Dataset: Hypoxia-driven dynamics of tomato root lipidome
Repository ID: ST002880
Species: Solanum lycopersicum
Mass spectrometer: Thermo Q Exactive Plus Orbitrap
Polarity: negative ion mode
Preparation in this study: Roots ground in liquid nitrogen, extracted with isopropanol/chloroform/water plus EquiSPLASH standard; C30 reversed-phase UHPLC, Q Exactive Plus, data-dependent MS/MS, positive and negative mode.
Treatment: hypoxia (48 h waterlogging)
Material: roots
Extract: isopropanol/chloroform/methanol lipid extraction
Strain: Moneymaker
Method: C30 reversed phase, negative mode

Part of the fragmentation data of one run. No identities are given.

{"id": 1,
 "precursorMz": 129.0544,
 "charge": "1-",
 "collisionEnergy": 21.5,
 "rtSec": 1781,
 "mz": [65.5315, 71.1995, 71.2033, 85.0279, 86.8137],
 "I": [36, 94, 100, 100, 30]}

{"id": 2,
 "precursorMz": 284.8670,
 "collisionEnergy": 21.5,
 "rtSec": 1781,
 "mz": [68.9941, 70.9346, 70.9380, 112.9840, 117.1206, 144.0573, 158.8890, 252.8768, 284.8661],
 "I": [2, 8, 3, 12, 1, 1, 8, 100, 4]}

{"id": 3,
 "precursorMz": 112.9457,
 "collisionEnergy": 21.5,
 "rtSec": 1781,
 "mz": [59.0487, 68.9942],
 "I": [2, 100]}

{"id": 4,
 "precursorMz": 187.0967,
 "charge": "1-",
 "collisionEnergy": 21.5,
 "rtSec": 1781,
 "mz": [99.9244, 116.9199, 125.0958, 136.1170, 142.8967, 143.8979, 158.8918, 159.8930, 187.0967],
 "I": [4, 3, 50, 3, 8, 13, 18, 17, 100]}

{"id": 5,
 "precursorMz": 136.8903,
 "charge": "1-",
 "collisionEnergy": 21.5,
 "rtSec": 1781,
 "mz": [93.0330, 93.0442, 136.8905],
 "I": [9, 6, 100]}

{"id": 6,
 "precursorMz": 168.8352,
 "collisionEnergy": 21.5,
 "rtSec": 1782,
 "mz": [67.0079, 71.0485, 83.0486, 86.9780, 125.0958, 168.8351],
 "I": [4, 8, 4, 3, 100, 57]}

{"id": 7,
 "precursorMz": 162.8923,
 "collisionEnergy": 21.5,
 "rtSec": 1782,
 "mz": [118.9234, 118.9914, 119.0488, 162.8925],
 "I": [3, 10, 6, 100]}

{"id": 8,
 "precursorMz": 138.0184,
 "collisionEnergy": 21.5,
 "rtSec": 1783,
 "mz": [71.0207, 108.0202, 126.0865, 138.0184],
 "I": [17, 14, 3, 100]}

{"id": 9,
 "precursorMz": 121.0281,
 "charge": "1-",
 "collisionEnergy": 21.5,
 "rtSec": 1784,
 "mz": [59.1205, 61.9864, 65.1005, 70.2390, 70.2435, 72.8812, 121.0281],
 "I": [2, 2, 2, 11, 7, 2, 100]}

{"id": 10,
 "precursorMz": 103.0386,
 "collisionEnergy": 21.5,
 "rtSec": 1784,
 "mz": [57.0331, 59.0120, 59.0486, 61.9868, 103.0388],
 "I": [100, 9, 23, 8, 16]}

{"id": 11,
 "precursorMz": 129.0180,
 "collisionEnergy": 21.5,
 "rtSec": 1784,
 "mz": [61.9867, 85.0280, 101.0227, 129.0177],
 "I": [67, 100, 61, 73]}

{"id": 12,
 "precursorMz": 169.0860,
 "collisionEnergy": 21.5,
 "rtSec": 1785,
 "mz": [71.0486, 85.0275, 111.8591, 125.0592, 125.0958, 134.8644, 146.1824, 169.0858],
 "I": [10, 3, 4, 5, 100, 7, 5, 28]}

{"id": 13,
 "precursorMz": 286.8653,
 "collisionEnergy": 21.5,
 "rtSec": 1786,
 "mz": [70.0721, 70.0763, 112.9838, 142.9730, 160.8879, 254.8750, 254.9020, 255.8756, 286.8660],
 "I": [5, 18, 7, 2, 8, 100, 5, 3, 3]}

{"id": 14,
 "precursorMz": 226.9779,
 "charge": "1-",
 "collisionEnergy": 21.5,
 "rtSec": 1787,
 "mz": [68.9942, 112.9841],
 "I": [8, 100]}

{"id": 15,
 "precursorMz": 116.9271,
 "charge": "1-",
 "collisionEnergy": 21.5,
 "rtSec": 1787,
 "mz": [70.8792, 73.0280, 99.9242, 100.9244, 116.9270],
 "I": [2, 2, 9, 1, 100]}

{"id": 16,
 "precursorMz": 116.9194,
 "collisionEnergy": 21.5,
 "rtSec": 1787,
 "mz": [73.0279, 99.9243, 100.9244],
 "I": [17, 100, 7]}

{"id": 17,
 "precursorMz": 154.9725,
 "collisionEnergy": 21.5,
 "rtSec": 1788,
 "mz": [58.9899, 60.9855, 68.9942, 83.0231, 101.0000, 111.0802, 112.9841, 154.9728],
 "I": [11, 26, 15, 1, 1, 3, 100, 3]}

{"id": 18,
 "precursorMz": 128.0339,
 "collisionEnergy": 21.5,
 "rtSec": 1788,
 "mz": [52.9737, 58.6047, 63.1273, 63.1484, 71.1940, 71.1995, 71.2033, 96.9679, 110.2215, 128.0340],
 "I": [20, 19, 20, 20, 20, 75, 58, 21, 28, 100]}

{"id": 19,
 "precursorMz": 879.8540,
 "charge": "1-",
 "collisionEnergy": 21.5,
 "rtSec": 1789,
 "mz": [97.7577, 97.7647, 835.8646, 879.8539],
 "I": [1, 6, 3, 100]}

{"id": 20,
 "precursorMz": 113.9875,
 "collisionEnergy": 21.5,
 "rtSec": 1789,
 "mz": [57.0330, 59.0486, 68.9942, 69.9976, 97.9301, 113.9877],
 "I": [3, 3, 100, 85, 3, 19]}

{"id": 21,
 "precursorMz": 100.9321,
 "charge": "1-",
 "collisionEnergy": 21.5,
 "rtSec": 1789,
 "mz": [99.9242, 100.9244, 100.9320, 100.9446],
 "I": [31, 52, 100, 77]}

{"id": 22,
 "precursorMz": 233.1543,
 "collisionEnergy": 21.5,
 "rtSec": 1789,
 "mz": [64.0760, 83.0486, 112.9841, 138.9987, 149.9971, 158.8927, 159.8926, 188.9413, 200.9395, 201.8789, 201.9395, 233.1543],
 "I": [1, 3, 10, 23, 1, 2, 3, 5, 6, 2, 8, 100]}

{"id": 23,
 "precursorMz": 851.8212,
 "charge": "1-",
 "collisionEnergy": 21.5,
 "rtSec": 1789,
 "mz": [70.8956, 95.9625, 671.8662, 851.8220],
 "I": [10, 2, 2, 100]}

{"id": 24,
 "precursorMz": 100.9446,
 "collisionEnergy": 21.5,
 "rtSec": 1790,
 "mz": [99.9243, 100.9245, 100.9322, 100.9445],
 "I": [33, 58, 100, 90]}

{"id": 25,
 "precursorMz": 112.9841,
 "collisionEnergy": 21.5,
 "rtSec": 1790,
 "mz": [59.0488, 68.9942, 112.9841],
 "I": [2, 100, 9]}

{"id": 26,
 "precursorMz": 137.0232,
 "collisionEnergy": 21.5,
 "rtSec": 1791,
 "mz": [93.0331, 93.0443, 137.0231],
 "I": [100, 62, 84]}

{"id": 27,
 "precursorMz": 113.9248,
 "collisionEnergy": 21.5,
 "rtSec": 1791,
 "mz": [59.0486, 65.0963, 68.9942, 69.9976, 97.9298, 113.9248],
 "I": [3, 2, 100, 89, 4, 21]}

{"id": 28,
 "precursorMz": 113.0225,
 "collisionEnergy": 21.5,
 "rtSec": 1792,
 "mz": [59.0487, 68.9942],
 "I": [2, 100]}

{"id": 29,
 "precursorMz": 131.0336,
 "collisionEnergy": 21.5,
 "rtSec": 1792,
 "mz": [77.0471, 85.0640, 87.0437, 99.9242, 113.9247],
 "I": [27, 39, 100, 70, 62]}

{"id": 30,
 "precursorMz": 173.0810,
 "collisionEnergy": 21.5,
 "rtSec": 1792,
 "mz": [78.9529, 111.0801, 112.9842, 143.1050, 145.0863, 170.9601, 173.0809],
 "I": [12, 63, 20, 7, 8, 6, 100]}

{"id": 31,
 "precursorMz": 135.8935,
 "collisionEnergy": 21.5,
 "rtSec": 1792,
 "mz": [54.9261, 126.0152, 135.8934],
 "I": [6, 6, 100]}

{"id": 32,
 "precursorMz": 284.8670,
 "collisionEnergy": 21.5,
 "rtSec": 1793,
 "mz": [87.1083, 99.8803, 112.9841, 117.9481, 121.9569, 158.8892, 252.8767, 284.8666],
 "I": [2, 1, 14, 1, 1, 9, 100, 4]}

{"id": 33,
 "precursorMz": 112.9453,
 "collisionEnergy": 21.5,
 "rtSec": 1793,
 "mz": [59.0487, 68.9942],
 "I": [2, 100]}

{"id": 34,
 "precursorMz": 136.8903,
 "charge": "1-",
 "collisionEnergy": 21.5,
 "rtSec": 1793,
 "mz": [93.0328, 93.0442, 96.0973, 136.8904],
 "I": [9, 8, 2, 100]}

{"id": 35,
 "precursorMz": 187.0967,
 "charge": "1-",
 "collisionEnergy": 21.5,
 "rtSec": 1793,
 "mz": [63.0527, 64.0749, 69.0200, 86.1086, 90.1252, 99.9244, 115.9195, 125.0956, 142.8966, 143.8976, 158.8920, 159.8926, 165.0375, 173.0425, 187.0968],
 "I": [3, 3, 3, 3, 3, 5, 4, 50, 11, 12, 13, 22, 3, 4, 100]}

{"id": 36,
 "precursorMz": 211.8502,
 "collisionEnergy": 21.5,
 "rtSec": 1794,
 "mz": [118.9229, 176.8800, 179.8582, 180.8581, 211.8483],
 "I": [5, 2, 100, 40, 20]}

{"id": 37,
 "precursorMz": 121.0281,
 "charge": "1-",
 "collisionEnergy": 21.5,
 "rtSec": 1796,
 "mz": [51.5651, 52.0493, 52.2905, 62.2271, 63.5884, 66.1204, 69.8149, 70.2977, 121.0281],
 "I": [2, 2, 2, 2, 2, 2, 26, 2, 100]}

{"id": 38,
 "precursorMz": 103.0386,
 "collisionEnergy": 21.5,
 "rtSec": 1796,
 "mz": [57.0330, 59.0123, 59.0487, 61.9869, 103.0385],
 "I": [100, 8, 25, 13, 19]}

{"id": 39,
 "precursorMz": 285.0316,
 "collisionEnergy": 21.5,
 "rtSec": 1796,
 "mz": [54.0399, 101.9803, 112.9841, 158.8892, 162.9624, 190.1840, 193.8558, 252.8767],
 "I": [1, 1, 14, 10, 2, 1, 1, 100]}

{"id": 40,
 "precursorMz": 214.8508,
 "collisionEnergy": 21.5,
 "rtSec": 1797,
 "mz": [120.9209, 179.8815, 182.8589, 214.8485],
 "I": [2, 2, 100, 19]}

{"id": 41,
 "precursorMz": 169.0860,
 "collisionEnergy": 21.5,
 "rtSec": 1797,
 "mz": [71.0485, 83.0487, 125.0593, 125.0959, 134.8641, 134.8927, 169.0862],
 "I": [7, 4, 8, 100, 6, 4, 27]}

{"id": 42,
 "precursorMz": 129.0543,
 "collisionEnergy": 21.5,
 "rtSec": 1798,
 "mz": [56.0583, 61.9868, 68.0030, 85.0281, 101.0226],
 "I": [40, 68, 38, 100, 52]}

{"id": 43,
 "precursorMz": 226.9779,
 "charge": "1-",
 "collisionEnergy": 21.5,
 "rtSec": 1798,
 "mz": [68.9942, 112.9841],
 "I": [8, 100]}

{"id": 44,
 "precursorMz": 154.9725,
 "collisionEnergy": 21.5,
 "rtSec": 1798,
 "mz": [58.9898, 60.9856, 68.9942, 69.9193, 69.9235, 101.0368, 111.0798, 112.9842, 154.9727],
 "I": [11, 29, 15, 6, 13, 3, 2, 100, 3]}

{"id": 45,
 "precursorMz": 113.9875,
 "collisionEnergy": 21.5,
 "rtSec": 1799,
 "mz": [57.0330, 59.0486, 68.9942, 69.9975, 97.9300, 113.9875],
 "I": [5, 3, 100, 89, 3, 18]}

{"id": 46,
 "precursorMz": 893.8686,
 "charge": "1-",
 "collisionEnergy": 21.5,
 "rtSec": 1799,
 "mz": [82.8815, 140.9948, 204.0419, 665.7007, 853.0344, 869.5420, 893.8693],
 "I": [2, 2, 2, 2, 2, 2, 100]}

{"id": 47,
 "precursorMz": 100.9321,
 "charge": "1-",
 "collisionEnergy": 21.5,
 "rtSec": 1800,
 "mz": [99.9242, 100.9244, 100.9321, 100.9445, 101.0227],
 "I": [33, 55, 100, 83, 3]}

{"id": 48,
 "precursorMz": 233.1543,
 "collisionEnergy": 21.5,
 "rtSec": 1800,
 "mz": [66.9596, 79.0664, 83.0485, 112.9842, 116.9195, 137.0028, 138.9988, 159.8929, 188.9416, 200.9392, 201.8783, 201.9401, 204.0012, 233.1542],
 "I": [1, 1, 2, 7, 2, 2, 21, 2, 5, 5, 3, 5, 1, 100]}

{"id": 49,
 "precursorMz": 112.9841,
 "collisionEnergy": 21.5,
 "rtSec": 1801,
 "mz": [59.0487, 68.9942, 112.9842],
 "I": [2, 100, 10]}

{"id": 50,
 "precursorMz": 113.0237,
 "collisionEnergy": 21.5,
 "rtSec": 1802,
 "mz": [59.0487, 68.9942],
 "I": [2, 100]}

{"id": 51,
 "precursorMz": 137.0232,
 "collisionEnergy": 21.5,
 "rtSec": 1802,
 "mz": [93.0328, 93.0442, 137.0232],
 "I": [79, 51, 100]}
